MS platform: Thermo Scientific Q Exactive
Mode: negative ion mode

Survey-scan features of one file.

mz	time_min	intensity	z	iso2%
481.317	2.32	4.5e5	-	-
239.201	2.32	4.1e5	-	-
325.275	2.33	1.7e6	-	-
327.110	2.33	1.2e6	-	-
255.631	2.33	9.6e5	-	-
423.276	2.33	7.7e5	-	-
182.046	2.33	7.3e5	-	-
348.203	2.33	6.7e5	-	-
283.631	2.33	6.2e5	-	-
339.109	2.33	5.8e5	-	-
275.202	2.33	5.3e5	-	-
437.328	2.33	5.0e5	-	-
525.380	2.33	4.8e5	-	-
249.186	2.33	4.5e5	-	-
523.364	2.33	4.2e5	-	-
254.623	2.33	1.7e6	-	-
403.197	2.33	1.3e6	-	-
368.288	2.33	1.1e6	-	-
413.328	2.33	8.9e5	-	-
265.075	2.33	8.6e5	-	-
380.255	2.33	7.8e5	-	-
301.239	2.33	6.8e5	-	-
357.119	2.33	6.6e5	-	-
469.354	2.33	6.5e5	-	-
382.305	2.33	6.3e5	-	-
287.078	2.33	5.9e5	-	-
396.320	2.33	5.9e5	-	-
569.279	2.33	5.0e5	-	-
481.281	2.33	4.1e5	-	-
359.244	2.33	3.7e5	-	-
351.221	2.34	1.7e6	-	-
279.080	2.34	1.0e6	-	-
275.046	2.34	9.6e5	-	-
281.094	2.34	8.9e5	-	-
384.312	2.34	6.6e5	-	-
303.059	2.34	6.3e5	-	-
225.113	2.34	6.3e5	-	-
331.177	2.34	4.9e5	-	-
199.025	2.34	4.8e5	-	-
362.182	2.34	4.5e5	-	-
525.416	2.34	4.1e5	-	-
415.271	2.34	3.4e5	-	-
201.150	2.34	1.1e6	-	-
395.244	2.34	1.1e6	-	-
257.067	2.34	1.0e6	-	-
355.322	2.34	7.0e5	-	-
243.051	2.34	6.5e5	-	-
495.333	2.34	6.1e5	-	-
439.379	2.34	5.6e5	-	-
409.296	2.35	1.6e6	1	-
427.343	2.35	1.2e6	-	-
341.306	2.35	1.1e6	-	-
453.395	2.35	8.2e5	-	-
483.370	2.35	7.5e5	-	-
163.040	2.35	7.2e5	-	-
296.112	2.35	6.8e5	-	-
300.190	2.35	5.2e5	-	-
345.119	2.35	5.1e5	-	-
207.139	2.35	4.9e5	-	-
409.260	2.35	4.9e5	-	-
383.135	2.35	4.8e5	-	-
251.202	2.35	4.6e5	-	-
379.286	2.35	4.5e5	-	-
445.208	2.35	3.9e5	-	-
919.562	2.35	5.6e5	-	-
269.067	2.35	4.3e5	-	-
312.263	2.36	1.4e6	-	-
425.291	2.36	1.3e6	-	-
411.312	2.36	1.0e6	-	-
439.306	2.36	1.0e6	-	-
329.170	2.36	7.5e5	-	-
293.139	2.36	7.4e5	-	-
287.222	2.36	7.1e5	-	-
183.066	2.36	6.9e5	-	-
299.222	2.36	6.4e5	-	-
277.182	2.36	5.6e5	-	-
352.224	2.36	4.3e5	-	-
351.255	2.36	3.6e5	-	-
431.192	2.36	3.4e5	-	-
231.087	2.36	1.7e6	-	-
323.223	2.36	1.6e6	-	-
227.056	2.36	1.4e6	-	-
384.284	2.36	1.4e6	-	-
337.239	2.36	1.1e6	-	-
441.358	2.36	7.8e5	-	-
245.140	2.36	6.9e5	-	-
341.671	2.36	6.8e5	-	-
453.286	2.36	6.3e5	-	-
258.153	2.36	6.1e5	-	-
166.051	2.36	5.8e5	-	-
891.531	2.36	5.3e5	-	-
365.234	2.36	4.5e5	-	-
187.098	2.36	4.3e5	-	-
201.040	2.36	4.0e5	-	-
265.108	2.36	3.9e5	-	-
381.265	2.37	1.2e6	-	-
453.322	2.37	5.3e5	-	-
223.171	2.37	1.1e6	-	-
259.155	2.37	7.5e5	-	-
317.212	2.37	6.4e5	-	-
273.207	2.37	5.7e5	-	-
134.047	2.37	4.4e5	-	-
211.061	2.38	1.6e6	-	-
369.265	2.38	1.4e6	1	-
245.103	2.38	8.2e5	-	-
395.280	2.38	6.8e5	-	-
274.101	2.38	6.7e5	-	-
211.098	2.38	5.3e5	-	-
307.119	2.38	4.7e5	-	-
327.291	2.38	4.2e5	-	-
167.071	2.38	4.1e5	-	-
324.227	2.38	3.6e5	-	-
407.317	2.38	3.3e5	-	-
295.228	2.38	1.5e6	-	-
371.281	2.38	1.5e6	1	-
341.170	2.38	1.3e6	-	-
313.275	2.38	1.2e6	-	-
467.301	2.38	5.0e5	-	-
461.364	2.38	5.0e5	-	-
195.139	2.38	4.6e5	-	-
446.276	2.38	4.4e5	-	-
155.035	2.38	3.7e5	-	-
223.098	2.38	3.1e5	-	-
242.122	2.39	8.8e5	-	-
253.123	2.39	8.2e5	-	-
179.012	2.39	5.7e5	-	-
459.327	2.39	3.7e5	-	-
303.065	2.39	3.3e5	-	-
255.360	2.39	1.6e6	-	-
283.412	2.39	1.2e6	-	-
412.352	2.39	4.1e5	-	-
359.223	2.40	4.1e5	-	-
127.077	2.40	3.3e5	-	-
221.082	2.40	1.6e6	-	-
425.364	2.40	5.8e5	-	-
327.155	2.40	5.7e5	-	-
293.212	2.40	5.6e5	-	-
368.253	2.40	5.6e5	-	-
367.140	2.40	3.6e5	-	-
521.384	2.41	4.0e5	-	-
283.108	2.41	4.2e5	-	-
144.045	2.41	3.6e5	-	-
411.348	2.42	1.4e6	-	-
319.228	2.42	1.3e6	-	-
166.044	2.42	8.2e5	-	-
387.098	2.42	6.5e5	-	-
328.222	2.42	4.0e5	-	-
213.113	2.42	3.6e5	-	-
233.155	2.42	1.5e6	-	-
225.062	2.43	1.4e6	-	-
257.176	2.43	1.4e6	-	-
267.197	2.43	6.0e5	-	-
166.040	2.43	1.8e6	-	-
259.082	2.43	1.5e6	-	-
167.038	2.43	1.2e6	-	-
295.192	2.43	1.1e6	-	-
244.101	2.43	7.8e5	-	-
335.152	2.43	5.3e5	-	-
197.155	2.43	5.0e5	-	-
112.986	2.43	4.1e5	-	-
352.125	2.43	4.0e5	-	-
296.232	2.43	3.4e5	-	-
217.108	2.43	3.3e5	-	-
134.895	2.43	3.0e5	-	-
499.364	2.43	2.9e5	-	-
385.296	2.44	1.8e6	1	-
923.505	2.44	9.4e5	1	-
497.385	2.44	6.3e5	-	-
265.181	2.44	6.1e5	-	-
153.092	2.44	5.5e5	-	-
343.170	2.44	5.4e5	-	-
443.248	2.44	5.4e5	-	-
122.033	2.44	3.4e5	-	-
303.182	2.44	3.1e5	-	-
99.007	2.44	2.8e5	-	-
511.400	2.44	3.8e5	-	-
173.046	2.45	3.8e5	-	-
363.166	2.45	3.2e5	-	-
399.312	2.46	1.3e6	1	-
231.124	2.46	1.0e6	-	-
282.179	2.46	4.8e5	-	-
317.197	2.46	3.9e5	-	-
142.917	2.46	3.7e5	-	-
285.244	2.46	7.5e5	-	-
155.108	2.46	4.5e5	-	-
253.181	2.47	1.3e6	-	-
270.618	2.47	6.1e5	-	-
299.027	2.47	6.0e5	-	-
208.062	2.47	4.7e5	-	-
297.048	2.47	1.4e6	-	-
295.119	2.47	4.5e5	-	-
151.076	2.47	3.8e5	-	-
443.338	2.47	3.5e5	-	-
383.317	2.48	1.7e6	-	-
641.573	2.48	1.6e6	1	-
455.338	2.48	1.5e6	1	-
339.218	2.48	1.5e6	-	-
446.356	2.48	1.2e6	-	-
221.155	2.48	8.9e5	-	-
312.227	2.48	8.5e5	-	-
323.186	2.48	8.1e5	-	-
179.038	2.48	7.5e5	-	-
371.066	2.48	7.4e5	-	-
327.254	2.48	6.7e5	-	-
385.260	2.48	1.6e6	-	-
613.506	2.48	9.9e5	-	-
585.474	2.48	8.1e5	-	-
417.002	2.48	7.7e5	-	-
381.229	2.48	7.3e5	-	-
241.145	2.48	6.5e5	-	-
203.056	2.48	6.2e5	-	-
260.122	2.48	6.2e5	-	-
481.317	2.48	5.2e5	-	-
272.159	2.48	4.2e5	-	-
479.374	2.49	1.8e6	1	-
389.529	2.49	1.6e6	-	-
383.244	2.49	1.6e6	-	-
249.027	2.49	1.3e6	-	-
209.155	2.49	1.3e6	-	-
447.064	2.49	7.2e5	-	-
389.004	2.49	6.7e5	-	-
343.150	2.49	6.3e5	-	-
529.446	2.49	5.2e5	-	-
639.557	2.49	4.4e5	-	-
361.239	2.49	4.3e5	-	-
637.542	2.49	4.2e5	-	-
441.323	2.49	1.0e6	-	-
353.233	2.49	9.9e5	-	-
541.338	2.49	7.0e5	-	-
513.379	2.49	5.0e5	-	-
99.006	2.49	4.6e5	-	-
399.275	2.50	1.7e6	-	-
401.292	2.50	1.2e6	-	-
301.093	2.50	1.2e6	-	-
477.235	2.50	1.2e6	-	-
133.992	2.50	1.1e6	-	-
427.307	2.50	1.1e6	-	-
469.317	2.50	1.1e6	-	-
367.212	2.50	9.9e5	-	-
455.302	2.50	9.6e5	-	-
425.254	2.50	8.7e5	-	-
453.249	2.50	8.0e5	-	-
539.395	2.50	7.9e5	-	-
457.227	2.50	6.8e5	-	-
511.328	2.50	6.5e5	-	-
541.374	2.50	5.5e5	-	-
359.048	2.50	5.2e5	-	-
527.359	2.50	4.7e5	-	-
525.343	2.50	4.7e5	-	-
417.648	2.50	1.4e6	-	-
397.260	2.50	1.2e6	-	-
411.240	2.50	1.2e6	-	-
335.223	2.50	1.1e6	-	-
471.297	2.50	1.1e6	-	-
414.295	2.50	1.0e6	-	-
485.312	2.50	9.4e5	-	-
510.254	2.50	9.2e5	-	-
483.334	2.50	9.0e5	-	-
439.270	2.50	7.4e5	-	-
497.312	2.50	7.2e5	-	-
250.019	2.50	6.6e5	-	-
515.432	2.50	6.6e5	-	-
511.291	2.50	6.4e5	-	-
246.992	2.51	1.5e6	-	-
413.255	2.51	1.2e6	-	-
215.056	2.51	1.1e6	-	-
501.270	2.51	9.6e5	-	-
453.213	2.51	8.6e5	-	-
461.204	2.51	8.4e5	-	-
457.317	2.51	8.3e5	-	-
511.255	2.51	7.7e5	-	-
326.205	2.51	6.5e5	-	-
527.250	2.51	5.6e5	-	-
327.219	2.51	1.8e6	-	-
427.271	2.51	1.5e6	-	-
369.228	2.51	1.2e6	-	-
192.049	2.51	7.4e5	-	-
115.921	2.51	6.5e5	-	-
315.218	2.51	6.1e5	-	-
611.526	2.51	5.4e5	-	-
509.289	2.52	1.7e6	-	-
265.148	2.52	9.2e5	-	-
267.160	2.52	6.7e5	-	-
225.150	2.52	6.1e5	-	-
535.276	2.52	5.6e5	-	-
461.291	2.52	5.3e5	-	-
416.998	2.52	1.5e6	-	-
110.958	2.52	1.4e6	-	-
339.200	2.52	1.4e6	-	-
415.307	2.52	1.3e6	-	-
299.077	2.52	1.2e6	-	-
224.028	2.52	1.1e6	-	-
531.274	2.52	1.1e6	-	-
471.333	2.52	9.0e5	-	-
483.296	2.52	8.5e5	-	-
375.218	2.52	7.7e5	-	-
469.280	2.52	7.4e5	-	-
312.172	2.52	4.8e5	-	-
410.200	2.53	1.8e6	-	-
441.287	2.53	1.8e6	-	-
357.228	2.53	1.7e6	-	-
383.208	2.53	1.6e6	-	-
405.178	2.53	1.5e6	-	-
429.286	2.53	1.4e6	-	-
389.578	2.53	1.4e6	-	-
585.510	2.53	1.3e6	-	-
455.266	2.53	1.2e6	-	-
497.277	2.53	1.1e6	-	-
429.195	2.53	1.0e6	-	-
353.198	2.53	9.0e5	-	-
387.275	2.53	7.6e5	-	-
513.307	2.53	7.1e5	-	-
159.103	2.53	7.1e5	-	-
323.114	2.53	7.0e5	-	-
353.125	2.53	6.7e5	-	-
395.208	2.53	6.6e5	-	-
555.318	2.53	6.6e5	-	-
497.349	2.53	6.3e5	-	-
136.991	2.53	6.0e5	-	-
100.737	2.53	5.5e5	-	-
723.595	2.53	5.4e5	-	-
189.004	2.54	1.5e6	-	-
341.125	2.54	1.2e6	-	-
669.164	2.54	8.2e5	-	-
499.255	2.54	8.2e5	-	-
225.025	2.54	6.8e5	-	-
381.156	2.54	6.1e5	-	-
217.072	2.54	5.9e5	-	-
376.280	2.54	1.8e6	-	-
355.213	2.54	1.6e6	-	-
373.259	2.54	1.5e6	-	-
499.293	2.54	1.5e6	-	-
443.265	2.54	1.3e6	-	-
496.274	2.54	1.3e6	-	-
511.305	2.54	9.4e5	-	-
347.135	2.54	7.4e5	-	-
557.443	2.54	7.2e5	-	-
443.301	2.54	7.2e5	-	-
513.343	2.54	6.4e5	-	-
349.203	2.54	5.8e5	-	-
87.045	2.54	5.3e5	-	-
498.290	2.55	1.7e6	-	-
297.153	2.55	1.4e6	-	-
667.533	2.55	1.3e6	-	-
367.177	2.55	1.2e6	-	-
695.566	2.55	1.2e6	1	-
469.209	2.55	1.0e6	-	-
455.193	2.55	1.0e6	-	-
418.052	2.55	9.9e5	-	-
469.245	2.55	9.9e5	-	-
519.282	2.55	9.5e5	-	-
510.291	2.55	8.7e5	-	-
529.266	2.55	8.2e5	-	-
117.019	2.55	8.2e5	-	-
289.093	2.55	7.7e5	-	-
372.275	2.55	7.3e5	-	-
397.150	2.55	6.5e5	-	-
400.242	2.55	6.2e5	-	-
389.881	2.55	6.1e5	-	-
529.302	2.55	6.0e5	-	-
257.240	2.55	5.9e5	-	-
531.244	2.55	4.9e5	-	-
285.098	2.55	1.6e6	-	-
457.209	2.55	1.3e6	-	-
427.233	2.55	1.2e6	-	-
245.067	2.55	1.1e6	-	-
337.129	2.55	8.7e5	-	-
487.401	2.55	7.7e5	-	-
487.291	2.55	7.2e5	-	-
231.051	2.55	6.1e5	-	-
527.323	2.55	5.5e5	-	-
230.111	2.55	5.3e5	-	-
445.209	2.56	1.5e6	-	-
339.182	2.56	1.4e6	-	-
397.222	2.56	1.3e6	-	-
417.651	2.56	1.1e6	-	-
367.140	2.56	9.9e5	-	-
425.219	2.56	8.9e5	-	-
227.056	2.56	6.8e5	-	-
483.224	2.56	6.5e5	-	-
527.286	2.56	6.1e5	-	-
277.108	2.56	5.7e5	-	-
423.203	2.56	5.6e5	-	-
432.304	2.56	1.5e6	-	-
455.230	2.56	1.4e6	-	-
191.108	2.56	1.3e6	-	-
429.177	2.56	1.2e6	-	-
485.239	2.56	1.0e6	-	-
330.201	2.56	9.8e5	-	-
503.286	2.56	9.6e5	-	-
517.266	2.56	9.6e5	-	-
415.162	2.56	8.6e5	-	-
430.217	2.56	6.7e5	-	-
543.281	2.56	6.1e5	-	-
467.229	2.56	5.1e5	-	-
78.896	2.56	4.9e5	-	-
441.176	2.57	7.8e5	-	-
393.302	2.57	6.6e5	-	-
167.035	2.57	1.4e6	-	-
243.197	2.57	8.3e5	-	-
